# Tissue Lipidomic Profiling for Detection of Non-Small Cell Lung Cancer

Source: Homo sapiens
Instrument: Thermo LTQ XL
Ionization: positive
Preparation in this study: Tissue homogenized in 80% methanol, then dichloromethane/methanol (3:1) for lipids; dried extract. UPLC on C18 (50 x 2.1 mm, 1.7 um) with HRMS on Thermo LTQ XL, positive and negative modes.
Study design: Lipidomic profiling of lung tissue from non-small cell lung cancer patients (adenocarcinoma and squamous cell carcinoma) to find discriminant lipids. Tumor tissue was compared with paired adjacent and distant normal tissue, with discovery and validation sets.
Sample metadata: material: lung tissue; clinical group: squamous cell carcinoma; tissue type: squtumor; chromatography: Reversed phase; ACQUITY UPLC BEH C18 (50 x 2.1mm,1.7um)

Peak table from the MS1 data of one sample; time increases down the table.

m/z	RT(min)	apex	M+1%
788.525	5.80	1.5e6	-
890.639	5.80	1.0e6	-
750.564	5.86	7.0e6	52
728.520	5.86	3.9e6	-
125.000	5.88	6.9e6	-
764.592	5.88	1.4e6	-
707.606	5.88	9.7e5	-
703.657	5.90	6.0e6	37
703.383	5.90	1.6e6	-
226.120	5.90	1.5e6	-
175.891	5.93	6.5e6	-
703.073	5.93	4.0e6	-
185.057	5.93	3.9e6	-
159.042	5.93	3.5e6	-
176.142	5.93	2.1e6	-
752.560	5.93	2.0e6	68
685.565	5.93	1.8e6	-
628.538	5.93	1.4e6	-
176.632	5.93	1.4e6	-
775.544	5.95	3.2e6	36
776.581	5.95	3.1e6	52
905.590	5.95	1.4e6	-
538.519	5.95	9.0e5	-
703.475	5.97	3.3e6	-
704.094	5.97	3.3e6	37
890.576	5.97	2.1e6	-
540.535	5.97	1.6e6	-
768.584	5.97	1.4e6	-
176.393	5.97	5.3e5	-
613.520	5.99	2.9e6	-
128.071	5.99	6.3e5	-
844.613	6.03	1.9e6	66
125.000	6.05	6.4e6	-
159.042	6.05	4.0e6	-
804.552	6.05	3.7e6	-
782.473	6.08	5.9e6	48
840.622	6.08	1.3e6	-
195.639	6.12	7.6e6	-
195.890	6.12	2.8e6	-
805.554	6.12	2.3e6	-
